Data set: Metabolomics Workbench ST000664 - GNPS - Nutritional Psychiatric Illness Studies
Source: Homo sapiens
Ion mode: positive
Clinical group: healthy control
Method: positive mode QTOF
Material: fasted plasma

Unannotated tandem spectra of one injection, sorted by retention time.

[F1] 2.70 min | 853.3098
strong (>30%): 659.2824 853.3087
medium (5-30%): 217.0176
weak (<5%): 637.3013

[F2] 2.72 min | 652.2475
strong (>30%): 184.0724 407.8694 637.2944
medium (5-30%): 59.0649 186.0836
weak (<5%): 89.0619

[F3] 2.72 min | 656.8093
strong (>30%): 583.2437 637.3006 639.3069
medium (5-30%): 527.1852 581.2407 582.2447 640.3110 654.3273 656.8074
weak (<5%): 337.0223 525.1750 526.1805 584.2512 638.3043

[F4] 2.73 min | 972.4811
strong (>30%): 637.3010
medium (5-30%): 581.2366 654.3266 972.4735

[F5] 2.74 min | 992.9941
strong (>30%): 637.2991 695.3543
medium (5-30%): 581.2405 654.3278 992.9898
weak (<5%): 638.3177 654.2963

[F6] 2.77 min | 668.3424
strong (>30%): 581.2386 637.3019 668.3443
medium (5-30%): 525.1719 525.1875 654.3182 654.3373
weak (<5%): 393.0878 474.3502 650.4057

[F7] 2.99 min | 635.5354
strong (>30%): 355.2146 635.5297
medium (5-30%): 59.0626 337.1992 373.2315 555.4589 618.1967 618.4229
weak (<5%): 383.2853 538.4341 558.1661 573.1703 633.4883

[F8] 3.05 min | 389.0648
strong (>30%): 116.9681 195.0355
medium (5-30%): 371.0524 389.0645
weak (<5%): 134.9788

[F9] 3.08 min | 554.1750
strong (>30%): 223.0623 355.0699 371.1005
medium (5-30%): 207.0325 267.0007 281.0510 285.0049 297.0811 445.1221 519.1369 537.1443 554.1776
weak (<5%): 73.0482 429.0974

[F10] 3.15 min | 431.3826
strong (>30%): 195.0336 237.0807 431.3850
medium (5-30%): 116.9686 226.1767 228.1945 244.1910 386.3342
weak (<5%): 134.9782

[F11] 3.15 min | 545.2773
strong (>30%): 229.0007 435.1688 545.2766
medium (5-30%): 91.0553 183.0401 240.0822 272.0592 379.1143
weak (<5%): 123.0297 152.9830 165.0321

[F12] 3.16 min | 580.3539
strong (>30%): 195.0347
medium (5-30%): 116.9670 580.3496
weak (<5%): 562.4838 562.5052 563.2855

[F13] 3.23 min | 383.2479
strong (>30%): 323.2241
medium (5-30%): 341.2361 383.2510

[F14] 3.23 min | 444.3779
strong (>30%): 310.2120 324.2293 367.2600 444.3795
medium (5-30%): 59.0634 100.1122 309.2016 309.2182 311.1963 323.2161 323.2342 328.2209 342.2252 342.2433 364.3412 384.2514 384.2684 402.2642

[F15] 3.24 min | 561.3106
strong (>30%): 217.0172
medium (5-30%): 367.2819 561.3079

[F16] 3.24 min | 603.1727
strong (>30%): 59.0636 240.0835 545.1135 603.1680
medium (5-30%): 91.0558 259.0547 259.0699 323.2711 543.3372 552.0022

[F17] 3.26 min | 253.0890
strong (>30%): 59.0627 116.9681 195.0357
medium (5-30%): 134.9779 253.0897

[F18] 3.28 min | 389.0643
strong (>30%): 195.0356
medium (5-30%): 116.9675 329.2424 371.0554 389.0651

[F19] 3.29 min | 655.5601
strong (>30%): 582.2417 638.3060 655.5557
medium (5-30%): 59.0623 526.1750 526.1987 582.2653
weak (<5%): 393.0912 470.1238 526.2370 581.2305 581.2597 638.3602

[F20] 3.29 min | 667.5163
strong (>30%): 323.2263 607.4966 667.5133
medium (5-30%): 309.2088 327.2238 341.2375 383.2449
weak (<5%): 383.2680 401.2583 625.4795 625.5054

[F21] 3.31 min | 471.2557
strong (>30%): 328.2928 471.2543
medium (5-30%): 327.2898 328.2693 436.2892 436.3038 454.3055
weak (<5%): 127.0125 436.2714

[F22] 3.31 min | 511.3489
strong (>30%): 511.3542
medium (5-30%): 59.0633 184.0770
weak (<5%): 104.1121 217.0184

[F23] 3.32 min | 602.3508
strong (>30%): 602.3544
medium (5-30%): 217.0184 250.1764 408.3022
weak (<5%): 136.0691 166.0230 219.1753 220.1674 221.1756 249.2064 266.1685 266.1773 294.1679 362.3009 384.1886 481.2104 482.2132 585.5165

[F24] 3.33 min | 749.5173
strong (>30%): 629.4751 689.5049 732.3984 749.5189
medium (5-30%): 367.2805 391.2106 405.2219 405.2379 437.2565 465.2492 497.2745 550.2370 615.4580 689.4144 691.3019 732.3708
weak (<5%): 329.2505 647.4789

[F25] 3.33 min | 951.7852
strong (>30%): 667.5159
medium (5-30%): 323.2253 607.4949 891.7740 951.7875
weak (<5%): 685.5338

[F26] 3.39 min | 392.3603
strong (>30%): 59.0623 149.0226 150.0263 392.3616
medium (5-30%): 71.0869 98.9736 167.0327 168.0392 234.2027 279.1630 351.3015
weak (<5%): 57.0703 122.0290 227.9644 271.9422

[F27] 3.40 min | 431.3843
strong (>30%): 195.0351 237.0818 431.3821
medium (5-30%): 116.9685 227.1660 228.1987 244.1902

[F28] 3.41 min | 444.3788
strong (>30%): 59.0625 444.3767
medium (5-30%): 324.2292
weak (<5%): 310.2122

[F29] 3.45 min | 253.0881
strong (>30%): 59.0626 116.9681 195.0358
medium (5-30%): 134.9789 253.0889

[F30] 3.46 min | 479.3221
strong (>30%): 59.0624 461.3845 479.3236
medium (5-30%): 140.0706 195.0355 415.3737 425.3577 443.3653
weak (<5%): 196.0376 314.9828

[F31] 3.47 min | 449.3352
strong (>30%): 59.0627 449.3361
weak (<5%): 369.2905

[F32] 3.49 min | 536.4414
strong (>30%): 460.3736 478.3892 536.4402
medium (5-30%): 59.0634 281.0489 414.3663 415.0322 442.3612
weak (<5%): 176.0703 432.3699 501.3918 503.1202

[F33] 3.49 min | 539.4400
strong (>30%): 59.0624 539.4377
medium (5-30%): 184.0753 195.0337 419.2488 459.3372

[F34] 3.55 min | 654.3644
strong (>30%): 637.3350
medium (5-30%): 353.1880 581.2620 654.3593
weak (<5%): 525.1968

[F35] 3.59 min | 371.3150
strong (>30%): 59.0629 116.9676 195.0344 268.2625 309.2791 329.0061 371.3150
medium (5-30%): 129.0537 147.0638 252.9634 268.9413 293.0021 310.9938 353.0483 354.2104 354.3153 354.3409 355.0854

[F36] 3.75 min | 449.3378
strong (>30%): 59.0630 449.3374
weak (<5%): 195.0374 196.0411 279.2308

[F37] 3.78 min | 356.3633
strong (>30%): 59.0622
medium (5-30%): 161.0937 249.1837 253.1434 339.3445
weak (<5%): 298.3106 339.1679 339.3148

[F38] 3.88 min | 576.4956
strong (>30%): 279.2315 559.4686 576.4932
medium (5-30%): 417.3667 523.4407 541.4598
weak (<5%): 305.2485 347.2947 461.3592 479.3926 517.3280

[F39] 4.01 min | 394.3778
strong (>30%): 59.0621 394.3775
medium (5-30%): 195.1230 377.2646 377.3246
weak (<5%): 232.9828 293.0041

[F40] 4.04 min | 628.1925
strong (>30%): 355.0697 371.0993 628.1900
medium (5-30%): 207.0304 223.0615 266.9980 281.0506 297.0820 341.0151 429.0885 445.1157 593.1580
weak (<5%): 241.0722 285.0092 611.1630

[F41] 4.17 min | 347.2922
strong (>30%): 347.2957
medium (5-30%): 59.0633 111.0920 116.9695 139.0047 195.0350 237.0774
weak (<5%): 139.0123 153.1327 174.1244 177.0221 195.0449 217.0112 272.1519 279.0909 287.2254 299.3184 329.1826

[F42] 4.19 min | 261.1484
strong (>30%): 98.9752 141.0019 160.0008 160.0276 201.0271 201.0580
medium (5-30%): 98.9398 99.9799 159.0027 159.0391 162.1377

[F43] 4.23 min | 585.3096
strong (>30%): 195.0355
medium (5-30%): 116.9685 585.3049
weak (<5%): 134.9791

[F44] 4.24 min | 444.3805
strong (>30%): 444.3788
medium (5-30%): 203.1034 391.3880 409.3613 409.3932 409.4055 417.3551 427.3502 427.3960
weak (<5%): 121.0667 151.0741 166.0857 175.0761 239.2422 268.2984 358.9558 391.3706 427.3879

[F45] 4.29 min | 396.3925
strong (>30%): 59.0616 149.0220
medium (5-30%): 71.0865 101.0602 249.0749 261.1489 336.3333 379.2001 379.2167 396.3956
weak (<5%): 113.1344 119.0716 121.0294 133.0876 336.0641 361.3475

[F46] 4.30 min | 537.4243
strong (>30%): 537.4246
medium (5-30%): 59.0633 195.0351
weak (<5%): 196.0418 281.0500 282.0435 326.9650 416.0384 416.9558 457.3828 520.1346

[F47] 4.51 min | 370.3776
strong (>30%): 59.0628 370.3793
medium (5-30%): 312.3316 325.3281 353.3421
weak (<5%): 232.9791 324.3239

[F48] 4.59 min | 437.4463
strong (>30%): 100.1129 377.2898 437.4453
medium (5-30%): 83.0871 375.2703 376.2892 395.3019 420.3253
weak (<5%): 263.2146

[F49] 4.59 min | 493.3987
strong (>30%): 59.0622 476.3087 493.3922
medium (5-30%): 156.1159 308.1097 364.1780 370.9040 420.2414 433.0209 440.2906
weak (<5%): 377.2875

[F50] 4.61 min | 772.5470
strong (>30%): 772.5408
medium (5-30%): 184.0730 435.3419
weak (<5%): 309.2174 337.2368 338.3340 360.3088 360.3237 417.3293 435.3962 770.0497

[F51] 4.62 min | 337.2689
strong (>30%): 59.0645 201.0446 277.0274 279.0933 337.2677
medium (5-30%): 143.1180 216.9528 279.1072 319.2159
weak (<5%): 121.1023 123.0734 256.9723

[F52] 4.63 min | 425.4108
strong (>30%): 88.0756 425.4080
medium (5-30%): 195.0311 239.1567 365.1384

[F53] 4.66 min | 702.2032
strong (>30%): 355.0698 371.1020 429.0859 445.1206 702.2129
medium (5-30%): 223.0604 267.0033 281.0525 297.0779 299.0679 341.0179 365.1369 519.1315 667.1795
weak (<5%): 207.0303 359.0282 512.4312 651.1521

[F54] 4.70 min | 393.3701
strong (>30%): 109.1015 149.0228 150.0262 376.2590 393.3722
medium (5-30%): 67.0557 71.0873 151.0281 167.0336
weak (<5%): 57.0724 113.1349 195.0341 279.1583

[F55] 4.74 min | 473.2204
strong (>30%): 417.1583 473.2198
medium (5-30%): 147.0202 361.0963
weak (<5%): 147.1168 165.0312 229.0024 305.0339 361.1920

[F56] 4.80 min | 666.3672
strong (>30%): 621.3074 666.3641
medium (5-30%): 509.1834 565.2449
weak (<5%): 453.1215

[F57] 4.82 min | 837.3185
strong (>30%): 643.2869 837.3163
medium (5-30%): 217.0177 217.1038
weak (<5%): 719.2773

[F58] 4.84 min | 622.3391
strong (>30%): 509.1826 510.1866 566.2491
medium (5-30%): 223.0517 224.0540 271.2043 272.2084 279.1139 280.1175 335.1763 336.1793 434.1542 453.1221 454.1241 565.2451
weak (<5%): 215.1423 397.0599 398.0622

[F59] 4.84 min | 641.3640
strong (>30%): 624.3170
medium (5-30%): 511.1906 512.1906 568.2548
weak (<5%): 567.2502 623.3127

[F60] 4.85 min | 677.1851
strong (>30%): 617.1794
medium (5-30%): 184.0699 616.1693 617.1520
weak (<5%): 184.0855 185.0793

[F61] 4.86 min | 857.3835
strong (>30%): 237.0823 857.3862
medium (5-30%): 195.0352 643.2988
weak (<5%): 644.3051 663.5213

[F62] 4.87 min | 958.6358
strong (>30%): 621.3063 958.6396
medium (5-30%): 338.3393 509.1834 565.2468
weak (<5%): 335.1772

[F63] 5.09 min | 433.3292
strong (>30%): 71.0874 149.0235 151.0760 275.1659
medium (5-30%): 57.0712 85.1015 127.1435 141.1668 155.0695 167.0338 167.0692 195.0322 289.1724 289.1858 293.1795 307.1980 415.3596 416.2519

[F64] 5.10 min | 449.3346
strong (>30%): 59.0619 431.3968
medium (5-30%): 165.1102 177.1160 416.3693 428.3853 429.3929
weak (<5%): 188.1127 195.0415 197.0430 203.1234 430.4012

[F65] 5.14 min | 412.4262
strong (>30%): 59.0628 100.1133 232.9854 293.0004 412.4245
medium (5-30%): 149.0189 217.0164 218.0236 250.9900 311.0099 352.0333 394.2799 395.3582 395.3865
weak (<5%): 115.0766 139.0756 352.0492 377.3457

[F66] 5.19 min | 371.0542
strong (>30%): 116.9674 195.0354 371.0527
medium (5-30%): 59.0623 268.2598 268.9472 310.9990 329.0049 353.0396
weak (<5%): 134.9772 159.0137 232.9838 313.0264 355.0748

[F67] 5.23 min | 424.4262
strong (>30%): 59.0632 239.1470 407.2911 407.3310 407.3418 424.4245
medium (5-30%): 89.0616 93.0738 133.0842 137.1308 149.0249 167.0289 195.0332 371.2939 407.3908
weak (<5%): 57.0704 60.0663

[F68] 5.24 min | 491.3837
strong (>30%): 59.0626 491.3824
medium (5-30%): 195.0336 459.3656 459.3959
weak (<5%): 100.1099 116.9673 195.0549 435.2187

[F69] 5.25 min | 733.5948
strong (>30%): 675.5396
medium (5-30%): 184.0731 733.5915

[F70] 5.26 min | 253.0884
strong (>30%): 59.0632 116.9684 195.0369
medium (5-30%): 134.9792 253.0920

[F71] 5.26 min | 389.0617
strong (>30%): 195.0356
medium (5-30%): 116.9679 371.0533 389.0648
weak (<5%): 134.9781

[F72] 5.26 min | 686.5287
strong (>30%): 184.0717 638.4487 675.5391
medium (5-30%): 474.4666 514.4553 686.5255

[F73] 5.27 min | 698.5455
strong (>30%): 515.4594 639.4505
medium (5-30%): 514.4565 638.4476

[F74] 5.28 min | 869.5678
strong (>30%): 675.5383
medium (5-30%): 184.0723 869.5651
